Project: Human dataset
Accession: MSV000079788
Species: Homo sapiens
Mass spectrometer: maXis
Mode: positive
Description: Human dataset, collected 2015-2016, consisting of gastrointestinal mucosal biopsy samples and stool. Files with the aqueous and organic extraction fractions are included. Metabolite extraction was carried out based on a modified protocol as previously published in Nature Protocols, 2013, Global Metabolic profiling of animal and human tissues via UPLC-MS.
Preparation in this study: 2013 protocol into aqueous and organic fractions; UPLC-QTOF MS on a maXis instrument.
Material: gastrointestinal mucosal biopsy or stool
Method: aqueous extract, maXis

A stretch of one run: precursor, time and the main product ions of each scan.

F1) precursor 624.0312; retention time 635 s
622.0291 -> 100
540.0059 -> 13
477.9874 -> 5
558.0170 -> 4
475.9944 -> 4
393.9709 -> 3
624.0330 -> 3
455.9864 -> 2
415.9710 -> 2
541.0104 -> 2

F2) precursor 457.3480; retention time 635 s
457.3475 -> 100
455.2540 -> 14
342.2973 -> 13
332.8727 -> 8
283.1239 -> 8
154.9684 -> 8
214.0660 -> 8
246.9380 -> 8
385.7071 -> 8
213.0103 -> 8

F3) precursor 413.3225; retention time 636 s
413.3227 -> 100
376.3151 -> 33
377.3198 -> 13
295.1949 -> 13
311.1934 -> 11
200.0947 -> 8
275.0614 -> 8
337.2062 -> 8
112.9994 -> 8
240.9142 -> 7

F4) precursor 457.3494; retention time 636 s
457.3497 -> 100
112.9988 -> 15
455.2501 -> 15
342.3061 -> 11
343.3148 -> 11
255.2063 -> 9
455.3126 -> 9
319.1917 -> 8
285.2107 -> 8
200.9176 -> 8

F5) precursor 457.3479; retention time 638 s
457.3498 -> 100
341.3024 -> 17
113.0054 -> 14
377.7052 -> 13
321.2022 -> 12
284.0423 -> 12
107.0863 -> 11
219.0626 -> 11
169.0277 -> 11
242.9016 -> 11

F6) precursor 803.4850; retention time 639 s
803.4888 -> 100
146.1007 -> 13
469.8530 -> 10
527.5074 -> 10
527.9052 -> 10
801.5179 -> 10
106.0734 -> 10
250.8755 -> 10
228.0067 -> 9
111.0436 -> 9

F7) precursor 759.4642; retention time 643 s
759.4653 -> 100
622.0224 -> 13
184.0723 -> 12
536.6473 -> 12
665.0683 -> 11
199.1219 -> 11
353.0346 -> 11
575.6769 -> 11
596.9570 -> 11
445.2952 -> 10

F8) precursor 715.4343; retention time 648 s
715.4370 -> 100
341.3021 -> 18
279.9713 -> 15
501.2749 -> 15
609.5630 -> 14
252.0588 -> 14
542.1705 -> 14
525.5888 -> 14
517.8564 -> 13
679.3557 -> 13

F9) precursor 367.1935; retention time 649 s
367.1929 -> 100
209.0509 -> 26
231.0798 -> 18
133.0314 -> 15
179.0362 -> 15
191.0415 -> 14
289.0551 -> 13
119.0149 -> 13
263.0929 -> 12
229.1017 -> 11

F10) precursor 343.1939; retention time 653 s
343.1935 -> 100
319.1936 -> 40
337.2038 -> 24
193.0506 -> 12
305.2491 -> 12
93.0739 -> 10
153.0233 -> 10
241.0685 -> 10
105.0019 -> 10
110.9739 -> 9

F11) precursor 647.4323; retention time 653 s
343.1942 -> 100
344.1963 -> 28
361.2045 -> 25
367.1931 -> 10
327.2151 -> 8
362.2096 -> 6
368.1967 -> 4
328.2176 -> 4
630.4426 -> 3
345.1984 -> 3

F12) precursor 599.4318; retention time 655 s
337.2035 -> 100
319.1942 -> 95
338.2065 -> 21
320.1966 -> 17
339.2138 -> 7
355.2119 -> 7
343.1953 -> 4
356.2106 -> 4
341.3016 -> 4
323.1801 -> 3

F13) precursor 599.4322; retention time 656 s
337.2050 -> 100
319.1925 -> 75
338.2048 -> 26
320.2001 -> 24
355.2152 -> 14
365.2275 -> 6
339.2067 -> 5
303.2132 -> 5
335.1786 -> 4
304.2216 -> 4

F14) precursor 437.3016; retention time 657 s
112.9998 -> 100
169.0262 -> 85
343.1926 -> 14
94.9880 -> 10
171.0272 -> 9
320.1900 -> 9
170.0307 -> 7
249.0252 -> 7
337.1954 -> 6
174.9852 -> 6

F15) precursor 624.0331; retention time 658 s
622.0289 -> 100
540.0056 -> 14
343.1938 -> 6
477.9908 -> 6
558.0161 -> 4
475.9919 -> 3
413.9758 -> 3
393.9694 -> 3
624.0311 -> 3
455.9876 -> 3

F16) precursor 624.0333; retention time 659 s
622.0288 -> 100
540.0058 -> 11
477.9886 -> 7
343.1936 -> 5
558.0155 -> 4
455.9871 -> 3
475.9953 -> 3
413.9778 -> 3
393.9703 -> 3
624.0328 -> 2

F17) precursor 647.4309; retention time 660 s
343.1920 -> 100
361.2044 -> 25
367.1923 -> 18
344.1954 -> 17
337.2123 -> 16
319.1898 -> 16
345.1884 -> 14
633.2819 -> 14
647.4255 -> 13
295.1163 -> 11

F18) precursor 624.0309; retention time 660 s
622.0290 -> 100
540.0062 -> 14
477.9883 -> 5
558.0145 -> 5
343.1924 -> 4
393.9704 -> 3
455.9853 -> 3
475.9917 -> 3
415.9710 -> 3
624.0304 -> 2

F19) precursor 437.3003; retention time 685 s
169.0253 -> 100
113.0000 -> 72
357.0397 -> 13
136.9306 -> 12
236.9581 -> 12
273.1405 -> 11
355.1319 -> 11
435.2896 -> 11
139.0152 -> 11
309.0276 -> 11

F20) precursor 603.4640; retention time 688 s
339.2189 -> 100
321.2083 -> 73
340.2218 -> 32
337.2036 -> 16
322.2162 -> 15
357.2305 -> 14
319.1913 -> 10
358.2354 -> 6
341.2268 -> 6
338.2101 -> 6

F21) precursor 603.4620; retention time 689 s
339.2198 -> 100
321.2097 -> 77
340.2253 -> 32
357.2284 -> 23
322.2103 -> 19
358.2350 -> 9
337.2039 -> 7
319.1941 -> 7
341.2223 -> 6
338.2053 -> 4

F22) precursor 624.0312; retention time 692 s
622.0286 -> 100
540.0043 -> 12
477.9889 -> 5
558.0157 -> 3
475.9936 -> 3
455.9849 -> 3
393.9701 -> 2
624.0337 -> 2
413.9789 -> 2
415.9724 -> 2

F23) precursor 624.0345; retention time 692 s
622.0284 -> 100
540.0049 -> 14
477.9895 -> 5
558.0164 -> 4
475.9916 -> 4
393.9702 -> 3
455.9870 -> 3
415.9709 -> 2
624.0327 -> 2
413.9750 -> 2

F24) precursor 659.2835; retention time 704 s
659.2821 -> 100
616.1902 -> 13
244.8596 -> 11
620.6941 -> 11
445.0937 -> 11
194.0157 -> 10
193.0964 -> 10
563.3679 -> 10
189.9703 -> 10
609.8043 -> 10

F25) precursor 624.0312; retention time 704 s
622.0289 -> 100
540.0054 -> 13
477.9905 -> 4
558.0154 -> 4
475.9912 -> 3
455.9868 -> 3
624.0339 -> 3
393.9698 -> 3
331.9543 -> 2
413.9752 -> 2

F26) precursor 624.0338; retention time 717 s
622.0280 -> 100
540.0042 -> 14
477.9879 -> 5
475.9927 -> 4
558.0129 -> 4
393.9706 -> 4
624.0298 -> 4
455.9878 -> 3
413.9764 -> 3
415.9725 -> 3

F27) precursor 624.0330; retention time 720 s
622.0286 -> 100
540.0065 -> 14
477.9892 -> 5
558.0170 -> 4
475.9965 -> 3
415.9730 -> 3
455.9871 -> 3
393.9703 -> 2
331.9556 -> 2
541.0070 -> 2

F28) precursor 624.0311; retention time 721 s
622.0295 -> 100
540.0056 -> 13
558.0172 -> 4
477.9900 -> 4
624.0306 -> 3
475.9942 -> 3
393.9700 -> 3
455.9878 -> 2
413.9753 -> 2
541.0078 -> 2

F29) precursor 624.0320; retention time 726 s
622.0287 -> 100
540.0048 -> 14
477.9887 -> 5
558.0153 -> 4
393.9703 -> 3
455.9881 -> 3
475.9907 -> 3
624.0318 -> 3
415.9732 -> 2
331.9535 -> 2

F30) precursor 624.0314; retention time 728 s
622.0288 -> 100
540.0045 -> 12
477.9879 -> 6
558.0140 -> 4
455.9844 -> 3
624.0325 -> 3
393.9698 -> 3
541.0084 -> 3
475.9925 -> 2
415.9703 -> 2

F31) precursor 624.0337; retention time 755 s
622.0288 -> 100
540.0057 -> 13
477.9865 -> 6
558.0160 -> 4
393.9702 -> 4
624.0353 -> 3
475.9951 -> 3
455.9869 -> 3
413.9761 -> 2
415.9698 -> 2

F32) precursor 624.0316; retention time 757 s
622.0289 -> 100
540.0060 -> 13
477.9880 -> 6
393.9712 -> 5
558.0172 -> 4
475.9911 -> 4
624.0319 -> 3
455.9845 -> 3
331.9543 -> 3
541.0088 -> 3

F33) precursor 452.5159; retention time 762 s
452.5172 -> 100
112.9994 -> 14
312.3640 -> 11
246.8630 -> 7
159.0307 -> 6
339.2853 -> 5
367.2044 -> 5
373.7009 -> 5
287.9498 -> 5
169.8710 -> 5

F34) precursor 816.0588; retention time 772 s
184.0724 -> 100
816.0575 -> 29
207.9929 -> 17
633.5687 -> 15
120.9655 -> 13
631.5640 -> 11
629.5494 -> 10
634.6276 -> 9
634.5880 -> 9
171.1157 -> 9

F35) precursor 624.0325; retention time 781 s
622.0280 -> 100
540.0049 -> 14
477.9885 -> 8
475.9951 -> 5
558.0143 -> 4
393.9691 -> 4
455.9872 -> 3
624.0318 -> 3
413.9767 -> 3
415.9724 -> 3

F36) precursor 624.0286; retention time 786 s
622.0291 -> 100
540.0050 -> 12
558.0146 -> 5
477.9891 -> 4
475.9898 -> 4
455.9847 -> 3
393.9691 -> 3
413.9768 -> 3
415.9724 -> 3
624.0344 -> 2

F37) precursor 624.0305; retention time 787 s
622.0282 -> 100
540.0052 -> 13
477.9884 -> 6
558.0153 -> 5
475.9923 -> 4
393.9702 -> 4
624.0366 -> 3
455.9875 -> 2
331.9504 -> 2
415.9749 -> 2

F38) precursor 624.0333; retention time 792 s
622.0289 -> 100
540.0041 -> 13
477.9895 -> 5
558.0148 -> 4
393.9727 -> 4
475.9943 -> 3
455.9868 -> 3
415.9722 -> 2
624.0353 -> 2
541.0071 -> 2

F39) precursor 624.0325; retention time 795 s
622.0280 -> 100
540.0034 -> 14
477.9887 -> 5
558.0150 -> 5
475.9921 -> 3
624.0292 -> 3
393.9707 -> 3
413.9754 -> 3
455.9864 -> 2
415.9744 -> 2

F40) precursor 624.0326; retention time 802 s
622.0276 -> 100
540.0042 -> 13
477.9871 -> 6
558.0157 -> 4
393.9683 -> 3
475.9918 -> 3
624.0342 -> 3
455.9877 -> 3
331.9548 -> 2
415.9709 -> 1

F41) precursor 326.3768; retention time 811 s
326.3777 -> 100
220.8665 -> 44
186.2228 -> 35
215.8856 -> 19
232.8594 -> 17
174.8641 -> 15
222.8634 -> 15
245.8832 -> 14
117.9569 -> 14
230.8713 -> 14

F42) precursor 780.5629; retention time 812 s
184.0716 -> 100
146.9789 -> 13
310.7020 -> 11
458.8526 -> 11
723.4675 -> 10
400.7147 -> 10
363.2828 -> 9
386.7631 -> 9
429.1576 -> 9
368.1392 -> 9

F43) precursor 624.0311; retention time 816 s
622.0281 -> 100
540.0045 -> 12
477.9887 -> 5
558.0166 -> 5
455.9868 -> 4
393.9702 -> 3
624.0314 -> 3
331.9525 -> 3
475.9944 -> 2
413.9734 -> 2

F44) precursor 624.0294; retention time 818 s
622.0280 -> 100
540.0037 -> 13
477.9873 -> 5
558.0133 -> 5
393.9692 -> 4
624.0320 -> 3
475.9924 -> 2
455.9869 -> 2
541.0086 -> 2
331.9538 -> 2

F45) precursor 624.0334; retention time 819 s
622.0281 -> 100
540.0059 -> 14
475.9918 -> 5
477.9886 -> 5
393.9716 -> 5
558.0155 -> 4
455.9861 -> 3
624.0314 -> 3
541.0064 -> 3
415.9740 -> 3

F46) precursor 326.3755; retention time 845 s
326.3754 -> 100
243.8837 -> 38
220.8701 -> 29
186.2229 -> 28
233.9000 -> 28
245.8793 -> 23
228.9048 -> 19
215.8914 -> 17
202.8690 -> 16
210.8906 -> 15

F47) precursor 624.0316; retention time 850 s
622.0286 -> 100
540.0050 -> 13
477.9898 -> 5
393.9692 -> 5
558.0201 -> 4
475.9949 -> 3
624.0341 -> 3
415.9715 -> 3
455.9858 -> 2
541.0077 -> 2

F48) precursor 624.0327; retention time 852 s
622.0284 -> 100
540.0061 -> 12
477.9885 -> 5
558.0147 -> 4
455.9881 -> 3
393.9698 -> 3
475.9923 -> 3
624.0332 -> 2
415.9724 -> 2
413.9798 -> 2

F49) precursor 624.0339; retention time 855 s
622.0290 -> 100
540.0054 -> 15
477.9889 -> 6
558.0150 -> 5
393.9697 -> 4
455.9888 -> 3
624.0316 -> 3
413.9730 -> 3
475.9924 -> 2
541.0074 -> 2

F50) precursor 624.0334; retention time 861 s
622.0280 -> 100
540.0049 -> 13
477.9905 -> 5
558.0192 -> 5
624.0299 -> 4
455.9871 -> 3
475.9932 -> 3
393.9716 -> 2
541.0050 -> 2
415.9752 -> 2

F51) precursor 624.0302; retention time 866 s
622.0289 -> 100
540.0068 -> 13
477.9902 -> 5
624.0360 -> 5
558.0170 -> 4
475.9924 -> 3
393.9688 -> 3
455.9837 -> 3
415.9721 -> 2
413.9717 -> 2

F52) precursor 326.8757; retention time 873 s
243.8809 -> 100
233.9009 -> 77
215.8882 -> 59
115.9656 -> 47
238.8758 -> 34
217.8844 -> 34
220.8670 -> 32
194.8689 -> 26
269.1002 -> 26
172.0780 -> 24

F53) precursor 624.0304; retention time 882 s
622.0288 -> 100
540.0070 -> 15
558.0167 -> 7
477.9885 -> 6
475.9935 -> 4
413.9782 -> 4
393.9726 -> 3
541.0081 -> 3
455.9895 -> 3
624.0285 -> 2

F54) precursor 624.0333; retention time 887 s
622.0300 -> 100
540.0082 -> 11
558.0183 -> 5
477.9904 -> 4
331.9505 -> 4
475.9948 -> 3
624.0360 -> 3
415.9810 -> 3
413.9783 -> 3
393.9672 -> 2

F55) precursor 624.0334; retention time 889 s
622.0295 -> 100
540.0062 -> 17
624.0288 -> 6
477.9911 -> 5
455.9783 -> 4
475.9920 -> 4
558.0117 -> 4
413.9758 -> 3
478.9850 -> 3
541.0093 -> 2

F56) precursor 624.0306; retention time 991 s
622.0292 -> 100
540.0058 -> 15
477.9882 -> 5
393.9692 -> 5
558.0160 -> 5
455.9864 -> 4
475.9935 -> 4
624.0300 -> 3
541.0084 -> 3
415.9730 -> 2

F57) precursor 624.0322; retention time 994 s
622.0286 -> 100
540.0045 -> 11
477.9885 -> 5
558.0156 -> 4
455.9849 -> 3
393.9691 -> 3
475.9903 -> 3
624.0334 -> 3
415.9698 -> 3
413.9766 -> 2

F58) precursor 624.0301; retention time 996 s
622.0289 -> 100
540.0046 -> 11
477.9881 -> 6
558.0153 -> 4
475.9932 -> 3
455.9869 -> 3
624.0321 -> 3
393.9701 -> 2
413.9760 -> 2
415.9723 -> 2

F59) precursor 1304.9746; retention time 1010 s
701.9604 -> 100
703.9514 -> 35
711.9534 -> 29
683.9533 -> 18
1304.9606 -> 16
622.0336 -> 16
713.9520 -> 15
683.9397 -> 14
663.9415 -> 13
685.9526 -> 12

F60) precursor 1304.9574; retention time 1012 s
701.9561 -> 100
703.9564 -> 47
711.9576 -> 45
685.9418 -> 31
702.9637 -> 29
1304.9540 -> 25
622.0274 -> 24
683.9449 -> 24
713.9517 -> 18
623.0204 -> 15
